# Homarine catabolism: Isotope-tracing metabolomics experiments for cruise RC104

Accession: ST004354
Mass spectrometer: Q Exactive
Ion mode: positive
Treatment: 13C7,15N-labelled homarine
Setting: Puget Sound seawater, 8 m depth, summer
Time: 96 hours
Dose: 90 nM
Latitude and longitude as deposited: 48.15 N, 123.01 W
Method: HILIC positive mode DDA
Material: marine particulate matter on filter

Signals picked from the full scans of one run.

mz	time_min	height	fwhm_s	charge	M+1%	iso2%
116.0345	11.89	1.0e4	12	-	-	-
130.1339	11.89	9.9e3	25	-	-	-
217.1069	11.89	9.4e3	9	-	-	-
204.0866	11.89	8.5e3	26	-	-	-
237.9871	11.91	5.2e4	39	-	-	-
181.0476	11.91	2.4e4	172	-	-	-
239.9847	11.91	2.3e4	37	-	-	-
209.0518	11.91	1.9e4	31	-	-	-
308.6304	11.91	1.5e4	16	-	-	-
168.0502	11.91	1.4e4	90	-	-	-
228.2320	11.91	1.2e4	12	-	-	-
133.0634	11.91	1.0e4	33	-	-	-
143.1543	11.91	1.0e4	29	-	-	-
196.0567	11.93	2.3e4	26	-	-	-
320.1167	11.93	9.1e3	15	-	-	-
199.1804	11.93	8.8e3	31	-	-	-
320.1091	11.96	1.6e4	56	-	-	-
97.0288	11.96	1.5e4	42	-	-	-
286.9853	11.96	1.1e4	10	-	-	-
357.0260	11.96	9.2e3	8	-	-	-
346.9498	11.96	8.8e3	19	-	-	-
361.1530	11.98	4.1e4	29	-	-	-
141.0138	11.98	2.1e4	35	-	-	-
305.1704	11.98	1.5e4	23	-	-	-
175.1077	11.98	1.4e4	10	-	-	-
95.0859	11.98	9.1e3	22	-	-	-
160.0178	11.98	8.5e3	18	-	-	-
319.1132	12.00	6.0e4	19	-	-	-
365.0926	12.00	2.3e4	22	-	-	-
123.3937	12.00	1.3e4	7	-	-	-
115.9642	12.00	9.1e3	5	-	-	-
348.0700	12.03	5.5e4	33	1	18	-
266.1232	12.03	4.2e4	29	-	-	-
325.1126	12.03	4.1e4	39	-	-	-
95.0495	12.03	3.1e4	15	-	-	-
406.1190	12.03	2.1e4	35	-	-	-
91.0534	12.03	1.4e4	34	-	-	-
368.9576	12.03	1.3e4	42	-	-	-
91.0547	12.03	1.3e4	12	-	-	-
396.3944	12.03	1.1e4	120	-	-	-
87.0558	12.05	1.7e4	20	-	-	-
256.2632	12.05	1.1e4	30	-	-	-
184.0750	12.05	9.5e3	11	-	-	-
154.9477	12.05	8.7e3	11	-	-	-
167.0431	12.07	1.3e4	78	-	-	-
127.0390	12.07	1.2e4	39	-	-	-
392.2871	12.07	1.0e4	12	-	-	-
388.1810	12.09	3.3e4	37	1	21	-
159.0303	12.09	8.6e3	8	-	-	-
163.0327	12.12	3.6e4	166	-	-	-
190.0709	12.12	2.5e4	22	-	-	-
122.6880	12.12	2.0e4	26	-	-	-
128.0707	12.12	1.9e4	33	-	-	-
145.0494	12.12	1.8e4	14	-	-	-
142.0479	12.12	1.6e4	14	-	-	-
543.9411	12.12	1.0e4	5	-	-	-
223.0501	12.12	8.8e3	25	-	-	-
69.0342	12.14	3.9e4	17	-	-	-
68.0502	12.14	1.5e4	29	-	-	-
101.0281	12.14	8.7e3	8	-	-	-
136.0618	12.16	6.7e4	45	-	-	-
159.0170	12.16	4.1e4	26	-	-	-
105.0679	12.16	2.6e4	16	-	-	-
527.1454	12.16	1.8e4	36	-	-	-
165.1466	12.16	9.0e3	32	-	-	-
127.0866	12.16	8.8e3	18	-	-	-
296.0378	12.18	1.5e4	18	-	-	-
163.5244	12.18	1.1e4	25	-	-	-
164.6119	12.18	1.1e4	23	-	-	-
312.0158	12.18	1.0e4	25	-	-	-
240.1421	12.18	1.0e4	11	-	-	-
143.0395	12.18	9.6e3	30	-	-	-
273.2532	12.18	8.6e3	11	-	-	-
198.0525	12.21	1.8e4	17	-	-	-
120.0809	12.21	1.5e4	26	-	-	-
82.0657	12.21	1.3e4	30	-	-	-
295.0363	12.21	1.1e4	14	-	-	-
175.1228	12.21	1.1e4	14	-	-	-
162.9844	12.21	1.1e4	17	-	-	-
210.0971	12.21	9.5e3	10	-	-	-
175.0713	12.23	5.4e4	19	-	-	-
215.0889	12.23	1.8e4	18	-	-	-
361.1826	12.23	1.2e4	8	-	-	-
98.0716	12.23	1.1e4	93	-	-	-
279.0589	12.26	5.0e4	19	-	-	-
268.0601	12.26	2.4e4	25	-	-	-
238.0449	12.26	1.6e4	15	-	-	-
89.0714	12.26	1.5e4	41	-	-	-
421.6682	12.26	1.4e4	18	-	-	-
385.0852	12.26	1.2e4	14	-	-	-
343.2952	12.26	1.2e4	38	-	-	-
140.0817	12.26	1.1e4	59	-	-	-
365.1051	12.28	6.3e4	26	-	-	-
357.0262	12.28	4.8e4	25	1	21	-
308.0400	12.28	3.3e4	23	-	-	-
80.0501	12.28	2.5e4	40	-	-	-
188.0668	12.28	2.3e4	22	-	-	-
198.0111	12.28	2.3e4	14	-	-	-
85.0420	12.28	2.0e4	20	-	-	-
123.3943	12.28	1.8e4	34	-	-	-
151.0704	12.28	1.7e4	20	-	-	-
202.0709	12.28	1.3e4	14	-	-	-
123.0655	12.28	1.2e4	89	-	-	-
193.1335	12.28	8.9e3	30	-	-	-
141.1386	12.28	8.6e3	16	-	-	-
180.0617	12.30	5.8e4	19	-	-	-
317.0827	12.30	5.8e4	18	-	-	-
292.0626	12.30	5.7e4	25	1	31	35
233.0382	12.30	5.0e4	25	-	-	-
131.0469	12.30	3.8e4	21	-	-	-
85.0289	12.30	3.0e4	28	-	-	-
409.1102	12.30	2.9e4	19	-	-	-
206.0773	12.30	2.5e4	23	-	-	-
238.0323	12.30	2.4e4	17	-	-	-
131.0340	12.30	2.2e4	22	-	-	-
132.0655	12.30	1.7e4	15	-	-	-
234.0722	12.30	1.6e4	20	-	-	-
223.0327	12.30	1.3e4	15	-	-	-
238.0521	12.30	1.3e4	23	-	-	-
338.1818	12.30	1.2e4	22	-	-	-
99.0557	12.30	1.2e4	60	-	-	-
352.0299	12.30	1.2e4	22	-	-	-
307.0061	12.30	9.6e3	18	-	-	-
229.0668	12.32	5.7e4	23	-	-	-
171.0763	12.32	5.7e4	23	-	-	-
140.9970	12.32	4.9e4	148	-	-	-
95.0495	12.32	3.6e4	10	-	-	-
527.1578	12.32	3.5e4	20	-	-	-
212.0570	12.32	3.3e4	18	-	-	-
336.0523	12.32	2.9e4	25	-	-	-
153.0771	12.32	2.1e4	22	-	-	-
215.0889	12.32	1.8e4	7	-	-	-
169.0458	12.32	1.7e4	23	-	-	-
332.1448	12.32	1.6e4	26	-	-	-
172.1160	12.32	1.4e4	26	-	-	-
327.0370	12.32	1.4e4	15	-	-	-
333.0601	12.32	1.3e4	11	-	-	-
380.0785	12.32	1.2e4	15	-	-	-
281.0565	12.32	1.2e4	15	-	-	-
337.0533	12.32	1.1e4	8	-	-	-
198.1277	12.32	8.9e3	10	-	-	-
343.0146	12.32	8.7e3	15	-	-	-
253.0832	12.35	3.2e4	23	-	-	-
117.0661	12.35	2.3e4	26	-	-	-
225.2072	12.35	1.9e4	69	-	-	-
83.0177	12.35	1.5e4	21	-	-	-
357.0624	12.35	1.4e4	12	-	-	-
275.0718	12.35	1.4e4	15	-	-	-
182.0593	12.35	1.3e4	14	-	-	-
221.0882	12.35	1.3e4	15	-	-	-
313.1430	12.35	1.3e4	31	-	-	-
217.0601	12.35	1.2e4	17	-	-	-
339.0646	12.35	1.2e4	19	-	-	-
105.0450	12.37	2.2e4	116	-	-	-
118.0613	12.37	2.0e4	10	-	-	-
325.0040	12.37	1.3e4	11	-	-	-
339.2639	12.39	4.5e4	171	-	-	-
89.1078	12.39	3.0e4	130	-	-	-
219.0974	12.39	2.9e4	23	-	-	-
359.0237	12.39	1.3e4	22	-	-	-
257.1527	12.39	1.3e4	36	-	-	-
210.0510	12.39	1.1e4	33	-	-	-
415.0166	12.39	1.0e4	11	-	-	-
338.0496	12.39	9.7e3	20	-	-	-
132.1019	12.42	6.4e4	6	-	-	-
261.1079	12.42	5.3e4	19	-	-	-
341.0384	12.42	4.9e4	19	-	-	-
129.0658	12.42	4.7e4	6	-	-	-
138.0549	12.42	4.1e4	6	-	-	-
179.0736	12.42	3.4e4	6	-	-	-
258.1099	12.42	2.9e4	8	-	-	-
341.0510	12.42	2.7e4	19	-	-	-
528.0354	12.42	2.1e4	21	-	-	-
376.1445	12.42	2.0e4	24	-	-	-
350.0529	12.42	1.6e4	26	-	-	-
185.0334	12.42	1.3e4	21	-	-	-
150.0607	12.42	1.2e4	19	-	-	-
270.1480	12.42	9.8e3	25	-	-	-
112.0620	12.42	9.6e3	24	-	-	-
234.1851	12.42	9.4e3	52	-	-	-
284.1966	12.44	1.9e4	39	-	-	-
106.0528	12.44	1.8e4	44	-	-	-
84.0579	12.44	1.7e4	120	-	-	-
275.0986	12.44	1.1e4	18	-	-	-
466.1222	12.44	1.1e4	11	-	-	-
162.0760	12.46	5.8e4	22	-	-	-
338.0913	12.46	2.1e4	18	-	-	-
291.0285	12.46	1.9e4	25	-	-	-
488.0916	12.46	1.8e4	16	-	-	-
74.0329	12.46	1.1e4	27	-	-	-
392.2871	12.46	1.0e4	133	-	-	-
249.0156	12.46	9.7e3	14	-	-	-
338.1000	12.46	9.0e3	16	-	-	-
538.1975	12.49	6.5e4	21	1	21	-
346.0091	12.49	4.0e4	26	-	-	-
215.0888	12.49	1.4e4	11	-	-	-
319.0691	12.49	1.2e4	14	-	-	-
159.0764	12.51	7.7e4	17	-	-	-
331.1314	12.51	1.4e4	15	-	-	-
313.0364	12.51	9.6e3	7	-	-	-
246.1559	12.53	4.3e4	25	-	-	-
140.0148	12.53	2.2e4	153	-	-	-
113.0712	12.53	1.7e4	26	-	-	-
107.0607	12.53	1.2e4	36	-	-	-
124.9998	12.53	1.1e4	23	-	-	-
363.0203	12.53	1.0e4	21	-	-	-
178.1225	12.53	9.2e3	45	-	-	-
254.9987	12.53	8.5e3	12	-	-	-
159.0170	12.55	3.1e4	13	-	-	-
383.3991	12.55	2.0e4	37	-	-	-
357.0080	12.55	1.3e4	15	-	-	-
337.0990	12.57	4.7e4	19	-	-	-
265.0796	12.57	4.3e4	26	-	-	-
398.0426	12.57	3.0e4	18	-	-	-
142.0479	12.57	1.7e4	11	-	-	-
218.1498	12.57	1.7e4	22	-	-	-
355.0110	12.57	1.5e4	18	-	-	-
700.2503	12.60	3.9e4	20	1	33	-
95.0496	12.60	3.5e4	20	-	-	-
144.0655	12.60	2.0e4	29	-	-	-
220.0814	12.60	1.5e4	26	-	-	-
543.1404	12.60	1.2e4	18	-	-	-
550.2339	12.60	1.2e4	14	-	-	-
83.0177	12.60	1.1e4	81	-	-	-
116.1071	12.60	9.8e3	78	-	-	-
299.1085	12.62	1.8e4	13	-	-	-
204.0866	12.62	1.5e4	32	-	-	-
235.0562	12.62	1.0e4	27	-	-	-
241.1545	12.64	1.9e4	81	-	-	-
206.0552	12.64	1.1e4	19	-	-	-
312.0158	12.64	9.6e3	77	-	-	-
161.1284	12.67	4.6e4	23	-	-	-
258.0821	12.67	3.1e4	16	-	-	-
185.0703	12.67	1.9e4	25	-	-	-
264.0898	12.67	9.5e3	16	-	-	-
112.0620	12.67	9.1e3	8	-	-	-
198.0116	12.67	8.7e3	15	-	-	-
329.9639	12.67	8.6e3	18	-	-	-
142.0479	12.69	1.8e4	14	-	-	-
215.0876	12.69	1.5e4	32	-	-	-
205.0818	12.69	9.0e3	17	-	-	-
399.1442	12.71	2.3e4	27	-	-	-
278.0471	12.71	2.3e4	32	-	-	-
230.9908	12.71	1.5e4	24	-	-	-
209.0519	12.71	1.4e4	74	-	-	-
198.0414	12.71	1.1e4	29	-	-	-
123.0550	12.71	1.1e4	12	-	-	-
77.0392	12.71	9.2e3	25	-	-	-
685.2585	12.74	2.1e4	32	-	-	-
122.6881	12.74	1.9e4	35	-	-	-
123.3942	12.74	1.8e4	28	-	-	-
125.1074	12.74	1.4e4	52	-	-	-
139.9878	12.74	1.1e4	26	-	-	-
162.1276	12.74	9.9e3	116	-	-	-
239.0681	12.74	9.4e3	22	-	-	-
134.0964	12.74	9.2e3	26	-	-	-
205.1182	12.76	1.7e4	22	-	-	-
86.0969	12.76	1.7e4	40	-	-	-
192.0616	12.76	9.3e3	35	-	-	-
280.9986	12.76	8.9e3	11	-	-	-
236.0167	12.78	3.0e4	33	-	-	-
201.0344	12.78	2.3e4	27	-	-	-
247.1287	12.78	2.0e4	19	-	-	-
684.2553	12.80	7.6e4	30	-	-	-
275.1347	12.80	2.1e4	16	-	-	-
294.0244	12.80	1.8e4	22	-	-	-
343.0105	12.80	1.6e4	25	-	-	-
120.1021	12.80	1.6e4	37	-	-	-
862.3023	12.80	1.5e4	18	-	-	-
322.0367	12.80	1.3e4	25	-	-	-
249.1078	12.80	1.0e4	32	-	-	-
276.1664	12.80	1.0e4	34	-	-	-
165.1466	12.80	9.4e3	19	-	-	-
223.0207	12.80	8.5e3	21	-	-	-
88.0398	12.83	5.8e4	28	-	-	-
140.0106	12.83	5.0e4	32	-	-	-
317.0231	12.83	1.4e4	33	-	-	-
104.0372	12.83	1.1e4	17	-	-	-
305.0714	12.83	1.1e4	14	-	-	-
135.0418	12.83	1.0e4	26	-	-	-
162.9843	12.83	9.2e3	49	-	-	-
219.0225	12.85	2.4e4	26	-	-	-
453.9737	12.85	1.2e4	97	-	-	-
195.0028	12.85	9.6e3	26	-	-	-
219.0473	12.85	9.4e3	21	-	-	-
172.1523	12.85	9.0e3	45	-	-	-
238.0670	12.88	6.5e4	28	-	-	-
159.0170	12.88	3.3e4	11	-	-	-
254.0446	12.88	1.9e4	25	-	-	-
213.0182	12.88	1.8e4	24	-	-	-
142.0480	12.88	1.8e4	19	-	-	-
116.0344	12.88	1.7e4	29	-	-	-
276.1188	12.88	1.4e4	22	-	-	-
236.1126	12.88	1.2e4	30	-	-	-
335.0635	12.88	1.2e4	19	-	-	-
240.0646	12.88	1.1e4	16	-	-	-
521.1481	12.88	1.1e4	14	-	-	-
143.1542	12.88	1.1e4	43	-	-	-
74.0243	12.90	2.5e4	26	-	-	-
66.0345	12.90	1.4e4	179	-	-	-
277.0130	12.90	1.2e4	29	-	-	-
95.0495	12.92	3.3e4	15	-	-	-
462.2177	12.92	2.9e4	14	-	-	-
625.1149	12.92	1.0e4	21	-	-	-
68.0502	12.92	8.9e3	43	-	-	-
158.9809	12.92	8.9e3	44	-	-	-
74.0328	12.92	8.7e3	18	-	-	-
608.0883	12.94	2.0e4	22	-	-	-
255.1072	12.94	1.4e4	14	-	-	-
359.1382	12.94	9.1e3	40	-	-	-
177.0508	12.97	3.2e4	23	-	-	-
417.1597	12.97	3.0e4	14	-	-	-
439.1293	12.97	2.9e4	15	1	36	-
439.1418	12.97	2.2e4	17	-	-	-
123.0550	12.97	1.5e4	31	-	-	-
260.0527	12.97	1.2e4	17	-	-	-
215.0511	12.97	1.1e4	23	-	-	-
159.0171	12.99	3.0e4	24	-	-	-
846.3076	12.99	2.8e4	32	1	47	-
123.0662	12.99	1.0e4	20	-	-	-
274.2737	12.99	9.8e3	54	-	-	-
324.1236	13.01	4.7e4	18	2	38	-
380.8199	13.01	1.4e4	13	-	-	-
178.0824	13.01	1.1e4	111	-	-	-
423.0294	13.01	9.0e3	12	-	-	-
207.0726	13.04	3.7e4	183	-	-	-
277.0432	13.04	3.2e4	32	-	-	-
170.0116	13.06	7.6e4	29	-	-	-
84.0118	13.06	6.3e4	37	-	-	-
190.0474	13.06	2.1e4	26	-	-	-
117.1024	13.06	9.6e3	22	-	-	-
198.9969	13.06	8.8e3	67	-	-	-
277.1027	13.06	8.6e3	15	-	-	-
401.0605	13.08	5.5e4	18	-	-	-
305.1269	13.08	2.5e4	24	-	-	-
125.0470	13.08	1.3e4	18	-	-	-
277.1391	13.08	1.2e4	18	-	-	-
394.0065	13.08	1.0e4	17	-	-	-
240.1422	13.08	8.9e3	18	-	-	-
457.1869	13.11	5.0e4	21	2	45	-
274.0339	13.11	1.5e4	16	-	-	-
123.3942	13.11	1.5e4	10	-	-	-
242.0194	13.11	1.4e4	35	-	-	-
311.9659	13.11	9.4e3	18	-	-	-
338.0899	13.13	1.9e4	21	-	-	-
219.9892	13.13	9.9e3	25	-	-	-
176.0254	13.13	8.5e3	43	-	-	-
186.0359	13.15	1.2e4	106	-	-	-
145.9342	13.15	1.1e4	151	-	-	-
106.0527	13.15	1.1e4	18	-	-	-
83.0393	13.17	1.2e4	13	-	-	-
160.0227	13.17	1.0e4	85	-	-	-
325.0428	13.20	2.9e4	32	-	-	-
251.0510	13.20	1.4e4	21	-	-	-
454.9603	13.20	1.1e4	20	-	-	-
647.8833	13.20	1.1e4	50	-	-	-
262.1506	13.20	9.7e3	7	-	-	-
296.0291	13.20	8.8e3	20	-	-	-
215.0890	13.22	2.2e4	33	-	-	-
115.0600	13.22	2.0e4	6	-	-	-
440.1160	13.22	1.9e4	15	-	-	-
159.0076	13.22	1.5e4	88	-	-	-
74.0329	13.22	1.3e4	13	-	-	-
416.9776	13.22	1.0e4	40	-	-	-
275.1710	13.25	4.3e4	17	-	-	-
442.1998	13.25	1.7e4	20	2	54	-
124.0063	13.27	2.2e4	28	-	-	-
178.1225	13.27	8.7e3	27	-	-	-
347.1670	13.29	2.2e4	18	-	-	-
187.0382	13.29	1.1e4	25	-	-	-
229.9497	13.29	9.5e3	35	-	-	-
175.1228	13.29	8.8e3	58	-	-	-
95.0495	13.31	3.8e4	24	-	-	-
349.0540	13.31	2.5e4	27	-	-	-
123.3942	13.31	1.4e4	24	-	-	-
279.0010	13.31	1.4e4	107	-	-	-
431.2358	13.31	1.4e4	18	-	-	-
295.1356	13.31	1.1e4	14	-	-	-
222.0239	13.31	1.1e4	73	-	-	-
357.0428	13.34	1.2e4	14	-	-	-
198.0115	13.34	1.2e4	18	-	-	-
543.9409	13.34	1.0e4	21	-	-	-
280.1507	13.34	9.9e3	11	-	-	-
319.1608	13.34	9.1e3	10	-	-	-
308.1159	13.36	3.8e4	17	-	-	-
132.9659	13.36	9.1e3	37	-	-	-
305.1452	13.39	2.1e4	17	-	-	-
393.6551	13.41	2.5e4	17	-	-	-
324.0587	13.41	1.7e4	27	-	-	-
205.0222	13.41	1.3e4	28	-	-	-
256.2632	13.41	1.1e4	43	-	-	-
232.1402	13.41	1.0e4	20	-	-	-
243.0163	13.41	9.5e3	51	-	-	-
99.0557	13.41	8.7e3	25	-	-	-
95.0495	13.43	3.8e4	10	-	-	-
280.0018	13.43	9.5e3	18	-	-	-
354.9772	13.43	8.6e3	72	-	-	-
112.0508	13.46	2.2e4	34	-	-	-
340.2672	13.46	1.5e4	142	-	-	-
308.9900	13.46	1.2e4	83	-	-	-
